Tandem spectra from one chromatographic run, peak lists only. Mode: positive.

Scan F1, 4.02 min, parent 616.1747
strong (>30%): 616.174
medium (5-30%): 614.181 558.167 557.160 555.169 529.132 499.159 498.142
weak (<5%): 569.218 567.693 551.002 540.047 498.358 496.159 469.119 426.973 424.828 377.937 360.778 356.256 353.955 351.955 287.949 245.933 244.924 225.926 207.951 191.953

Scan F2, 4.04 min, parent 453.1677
strong (>30%): 453.166
medium (5-30%): 412.331 400.880 397.191 395.174 384.834 330.976 311.250 261.141 184.912 136.075 80.948

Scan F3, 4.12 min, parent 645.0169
strong (>30%): 645.012 586.738 561.297 398.836 319.824
medium (5-30%): 643.488 641.455 626.265 625.090 623.373 621.910 608.315 584.658 576.770 559.025 557.054 551.296 530.279 529.039 524.910 511.008 505.722 408.960 391.124 320.271 311.167 290.178 80.947

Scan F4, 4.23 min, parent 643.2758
strong (>30%): 641.271 641.177 610.245 608.750 542.065 525.866 522.258 509.475 481.238 463.234 461.218 437.228 385.290 322.185 286.874 203.048 171.111 128.947
medium (5-30%): 563.128 547.239 542.856 463.197 405.008 297.694 294.885 283.014 195.945 185.111

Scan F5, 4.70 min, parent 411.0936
strong (>30%): 411.092
medium (5-30%): 409.239 378.174 373.187 354.286 349.310 333.166 308.988 293.022 263.240 261.074 255.095 229.036 228.073 223.094 125.955 100.905
weak (<5%): 396.413 365.127

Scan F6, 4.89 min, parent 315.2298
strong (>30%): 315.229
medium (5-30%): 292.172 276.922 267.860 258.860 236.837 209.013 131.085
weak (<5%): 313.269

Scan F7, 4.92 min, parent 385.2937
strong (>30%): 385.292
medium (5-30%): 383.324 383.279 324.744 324.321 299.111 139.110 107.967 80.948

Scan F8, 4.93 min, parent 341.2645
strong (>30%): 341.267
medium (5-30%): 339.283 315.263 286.247 192.966 150.835 113.059 96.925

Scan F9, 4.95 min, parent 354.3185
strong (>30%): 354.321 331.300 313.289
medium (5-30%): 352.171 332.308 321.147 314.291 312.170 310.349 301.165 295.283 293.241 291.154 233.194 211.140 147.087 141.106 131.088 99.062 93.039

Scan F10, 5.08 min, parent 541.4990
strong (>30%): 541.504
medium (5-30%): 539.382 435.752 200.946
weak (<5%): 538.350 538.006 508.270 487.116 459.246 456.245 420.232 397.205 372.252 368.216 368.142 347.132 335.301 297.241 296.282 289.216 279.235 273.187 270.168 233.890 229.082 151.142 142.938 121.065

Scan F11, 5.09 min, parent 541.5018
strong (>30%): 541.505
medium (5-30%): 525.227 524.502 523.421 520.410 509.323 499.598 499.399 485.110 471.005 469.204 398.838 379.754 370.322 369.227 309.290 307.151 289.225 284.271 282.251 274.184 267.131 263.124 254.886 250.213 236.033 194.052 169.018

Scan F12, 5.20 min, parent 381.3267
strong (>30%): 381.329
medium (5-30%): 379.181 365.300 363.312 355.219 333.317 328.143 309.115 295.201 198.998 184.071 143.107 114.946 111.036
weak (<5%): 364.046

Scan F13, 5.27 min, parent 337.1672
strong (>30%): 337.166
medium (5-30%): 270.110 269.091 255.094 229.041 225.039 220.013 211.024 209.071 197.064 193.006 190.013 189.004 185.010 183.010 174.993 172.998 170.998 157.011 156.978 153.989 153.023 151.005 145.018 130.996 126.965 121.061 97.100

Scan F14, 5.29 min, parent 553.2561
strong (>30%): 553.258 550.631
medium (5-30%): 551.629 551.214 550.589 550.406 539.422 536.380 535.400 521.331 519.412 512.351 483.400 474.376 425.918 421.760 389.036 382.886 361.229 353.349 347.281 292.235 236.006 221.125 219.218 201.108 179.129 95.086

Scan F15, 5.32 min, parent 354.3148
strong (>30%): 331.301 313.287 131.082
medium (5-30%): 349.317 336.317 332.301 332.255 314.290 308.907 295.280 285.254 267.143 198.180 178.127 156.987 137.132 125.138 113.079 111.059 107.049 99.061 95.017 87.025 85.101 80.948 77.002

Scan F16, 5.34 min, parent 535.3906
strong (>30%): 535.388 533.384 339.249
medium (5-30%): 532.377 521.409 516.934 498.331 471.379 467.410 459.394 405.298 343.261 340.254 305.207 297.256 283.281 282.267 281.290 273.199 255.144 254.913 223.165 203.145 181.103 147.068 137.093 129.056 125.095

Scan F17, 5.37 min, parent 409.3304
strong (>30%): 409.325
medium (5-30%): 407.205 394.356 393.329 381.326 375.303 328.314 264.987 199.142 133.102 128.079 121.103

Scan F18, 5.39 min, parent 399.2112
strong (>30%): 399.211
medium (5-30%): 397.264 397.212 384.312 381.319 357.995 356.177 302.791 301.145 266.852 263.935 189.156 171.133 155.005 150.084 141.035
weak (<5%): 397.297

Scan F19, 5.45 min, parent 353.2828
strong (>30%): 331.304 313.291
medium (5-30%): 349.311 349.181 332.309 331.181 331.134 326.168 313.678 296.299 295.287 295.133 252.282 227.211 213.043 207.207 207.042 169.061 155.140 137.125 135.084 131.085 113.078 111.061 110.106 103.056 99.059 83.087

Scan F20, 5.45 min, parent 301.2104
strong (>30%): 301.210
medium (5-30%): 258.246
weak (<5%): 299.177 284.136 283.112 278.856 276.255 259.249 258.196 257.720 257.241 252.905 230.871 220.212 139.095 117.089 110.103 87.901

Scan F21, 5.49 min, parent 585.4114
strong (>30%): 585.411 362.233 361.229
medium (5-30%): 583.259 582.428 543.301 542.963 539.080 529.428 507.293 505.289 345.141 336.162 327.219 299.138 297.235 269.145 249.108 232.210 229.157 80.948
weak (<5%): 583.386 571.333 562.231 515.319 363.250 363.179 299.252

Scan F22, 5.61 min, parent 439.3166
strong (>30%): 439.318 437.190
medium (5-30%): 437.362 437.319 391.360 299.264 209.190
weak (<5%): 437.275 436.366 436.263 422.372 421.363 419.979 419.415 419.351 416.191 396.421 393.410 392.377 383.782 359.257 327.223 315.149 300.856 221.184 171.136

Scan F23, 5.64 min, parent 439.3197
strong (>30%): 439.316 437.192
medium (5-30%): 437.361 403.336 392.363 391.371 358.176 319.262 294.049 277.136 236.239 188.931 177.166 111.079 106.036 103.055
weak (<5%): 421.363 414.211 404.358 402.335 401.352 393.924 349.905 240.261 193.155 181.025 133.104 119.083

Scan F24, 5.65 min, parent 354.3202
strong (>30%): 354.316 331.300
medium (5-30%): 349.320 333.302 332.300 314.285 313.288 295.278 285.274 158.069 149.094 147.083 141.076 133.066 131.088 118.064 111.116 111.062 107.054 99.061 95.016 93.035 75.026
weak (<5%): 352.195 155.121 153.166 135.081 117.069

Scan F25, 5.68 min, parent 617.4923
strong (>30%): 615.457
medium (5-30%): 614.438 581.349 558.011 540.001 436.347 393.967 337.235 331.955 299.259 290.923 281.244 275.915 269.934 267.940 263.913 263.236 229.922 227.925 212.915 181.159 168.138 98.039
weak (<5%): 601.809 294.941 289.941 287.946 155.106

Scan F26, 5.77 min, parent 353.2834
strong (>30%): 353.280
medium (5-30%): 331.307 295.271 129.069 117.074 113.079
weak (<5%): 351.337 351.214 351.161 326.876 313.297 294.155 244.836 243.214 216.248 197.174 175.145 149.094 116.054 111.119 111.058 99.064 93.068

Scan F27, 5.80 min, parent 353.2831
strong (>30%): 331.303 295.285 77.005
medium (5-30%): 349.308 335.303 332.310 313.289 291.119 285.284 194.051 184.062 177.092 167.118 166.169 132.086 107.051 85.045

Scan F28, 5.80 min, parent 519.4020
strong (>30%): 519.403 239.160
medium (5-30%): 517.382 377.267 304.235 303.232 240.164 237.143
weak (<5%): 475.408 392.285 363.019 239.121 237.105

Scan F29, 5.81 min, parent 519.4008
strong (>30%): 519.400 303.221 239.160
medium (5-30%): 517.383 503.394 475.407 391.367 304.235 281.301 247.164 240.165 237.137 174.983
weak (<5%): 517.862 517.337 502.405 478.452 419.089 418.243 377.336 345.274 323.262 295.231 272.260 254.007 250.085 238.837 193.161

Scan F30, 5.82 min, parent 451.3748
strong (>30%): 451.375
medium (5-30%): 449.358 449.294 449.195 433.337 426.045 416.002 411.311 409.333 409.028 389.390 388.714 381.799 363.283 337.102 323.145 317.256 312.926 303.270 214.182 212.769 212.107 210.160 201.024 193.078 187.030 180.063 111.119

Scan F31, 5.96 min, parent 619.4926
strong (>30%): 619.492 617.476
medium (5-30%): 558.027 540.010 339.250
weak (<5%): 617.282 616.458 541.018 524.500 477.991 475.998 457.982 415.964 413.971 393.975 353.975 340.255 339.206 338.242 337.233 334.928 332.936 288.809 274.927 269.932 247.927 209.969 194.980

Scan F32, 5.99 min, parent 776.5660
strong (>30%): 184.071
medium (5-30%): 776.559 773.530 772.530 387.291 385.265 164.008
weak (<5%): 774.550 730.480 729.482 636.546 635.531 463.222 390.281 370.962 361.277 185.075 124.999

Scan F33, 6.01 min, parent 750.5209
strong (>30%): 390.277 362.277 361.272
medium (5-30%): 747.517 610.524 609.524 484.282 391.276 388.291 387.291 364.262 305.288 269.226 203.177 184.073
weak (<5%): 710.384 709.380 611.535 464.316 385.273 363.278 292.300 279.261 189.160 149.135 143.082 119.084 95.086

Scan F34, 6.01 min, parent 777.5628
strong (>30%): 184.072
medium (5-30%): 387.287
weak (<5%): 774.536 773.532 635.533 390.267 386.263 385.271 185.077

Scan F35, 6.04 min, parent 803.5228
strong (>30%): 184.072
medium (5-30%): 743.465 620.467 619.484
weak (<5%): 759.514 744.480 640.629 623.618 622.612 185.074

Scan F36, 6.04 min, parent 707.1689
strong (>30%): 707.169
medium (5-30%): 372.098 356.068 184.066
weak (<5%): 705.505 692.783 659.979 652.564 644.433 639.471 534.590 465.244 447.112 436.064 417.012 402.145 397.064 396.719 374.097 373.105 371.098 363.775 361.015 357.082 350.797 283.055 223.067 156.111

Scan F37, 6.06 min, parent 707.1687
strong (>30%): 707.167
medium (5-30%): 372.098
weak (<5%): 704.525 448.130 447.115 432.088 431.086 429.083 396.917 374.110 374.090 373.097 371.117 362.032 359.019 358.067 357.061 356.074 355.067 343.024 301.066 299.082 286.011 225.062 223.060 207.989 184.070 114.068

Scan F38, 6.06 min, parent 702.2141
strong (>30%): 371.098 356.073 355.068
medium (5-30%): 663.462 447.112 447.080 446.131 445.117 431.076 430.087 429.088 373.094 372.100 359.026 358.065 357.065 342.021 315.107 299.063 297.082 285.005 282.053 281.050 225.039 224.064 223.061 207.030 184.070

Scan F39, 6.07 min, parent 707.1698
strong (>30%): 707.169
medium (5-30%): 371.106
weak (<5%): 704.532 647.563 557.131 498.658 460.269 447.121 445.118 432.090 431.082 429.097 374.108 373.102 372.097 362.028 361.024 357.065 356.066 355.066 352.807 350.390 300.078 300.056 268.992 202.921 184.072 80.948

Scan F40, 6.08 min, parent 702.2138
strong (>30%): 445.122 431.086 429.082 371.101 356.066 355.072 223.061
medium (5-30%): 699.450 698.458 664.463 559.514 447.118 446.118 446.089 430.085 373.103 372.106 359.030 357.068 342.018 341.010 299.055 281.054 225.045 224.052 207.033 184.071 167.054

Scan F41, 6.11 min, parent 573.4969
strong (>30%): 573.498
medium (5-30%): 571.415 571.278 571.224 571.023 570.442 559.476 557.447 557.370 550.533 549.851 534.990 530.377 465.370 459.366 457.357 437.176 425.392 406.140 298.276 281.262 255.075 200.954 198.868 198.079 173.127 167.070 141.127

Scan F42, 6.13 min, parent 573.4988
strong (>30%): 573.496
medium (5-30%): 571.508 570.566 472.961 459.814 449.365 389.370 303.227 299.250 277.214 274.091 270.214 232.082 203.174 163.045 157.121 155.108 152.043
weak (<5%): 571.445 571.404 559.480 559.232 405.025 354.997 317.240 311.233 251.110 131.083

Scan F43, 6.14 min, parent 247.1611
strong (>30%): 124.085
medium (5-30%): 247.164 221.919 189.005 125.090 83.872 80.948
weak (<5%): 217.887 206.148 148.052

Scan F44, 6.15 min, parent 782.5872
strong (>30%): 780.556 184.072
medium (5-30%): 185.074
weak (<5%): 779.560 719.469

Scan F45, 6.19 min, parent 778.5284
strong (>30%): 184.072
medium (5-30%): 778.539 185.077
weak (<5%): 635.546 387.295

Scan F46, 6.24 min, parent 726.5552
strong (>30%): 724.527 685.432 586.519 585.523 364.261 362.280 361.275
medium (5-30%): 726.561 723.518 687.446 686.432 679.487 583.517 525.189 463.992 397.270 391.217 365.269 337.287 279.270 184.073 175.117 163.091 155.177 135.115 133.960 125.132 123.115

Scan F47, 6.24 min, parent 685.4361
strong (>30%): 685.435
medium (5-30%): 683.437 662.027 647.464 643.233 643.181 641.019 633.571 617.483 553.277 542.089 517.893 516.458 476.762 460.833 430.088 429.081 406.743 381.818 376.141 347.815 324.803 289.010 233.173 217.105 197.080 184.073
weak (<5%): 350.243

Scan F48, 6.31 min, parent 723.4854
strong (>30%): 686.438 685.436
medium (5-30%): 687.450 664.466 663.452 607.395 585.526 361.275 337.270
weak (<5%): 687.090 679.467 608.397 551.324 390.264 364.260 338.281 279.264 203.180 184.074

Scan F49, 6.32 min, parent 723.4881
strong (>30%): 686.441 685.437
medium (5-30%): 664.457 663.454 607.387 585.525 551.327
weak (<5%): 687.443 679.463 608.401 586.534 495.265 390.276 364.259 361.275 337.274

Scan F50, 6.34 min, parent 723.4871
strong (>30%): 685.436
medium (5-30%): 686.440 665.467 664.460 663.459 608.390 585.524 551.329
weak (<5%): 687.440 607.393 586.523 552.331 495.261 383.140 361.271 337.273

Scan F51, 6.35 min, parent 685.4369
strong (>30%): 685.436

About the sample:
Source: Homo sapiens
MS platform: maXis
Preparation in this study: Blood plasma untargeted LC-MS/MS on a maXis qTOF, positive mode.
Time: 005 min after dosing
Treatment: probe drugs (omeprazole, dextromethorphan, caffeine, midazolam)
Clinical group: after antibiotics
Method: LC-MS/MS positive mode maXis
Material: blood plasma
Title: INN - Drug Metabolism Blood
Tags: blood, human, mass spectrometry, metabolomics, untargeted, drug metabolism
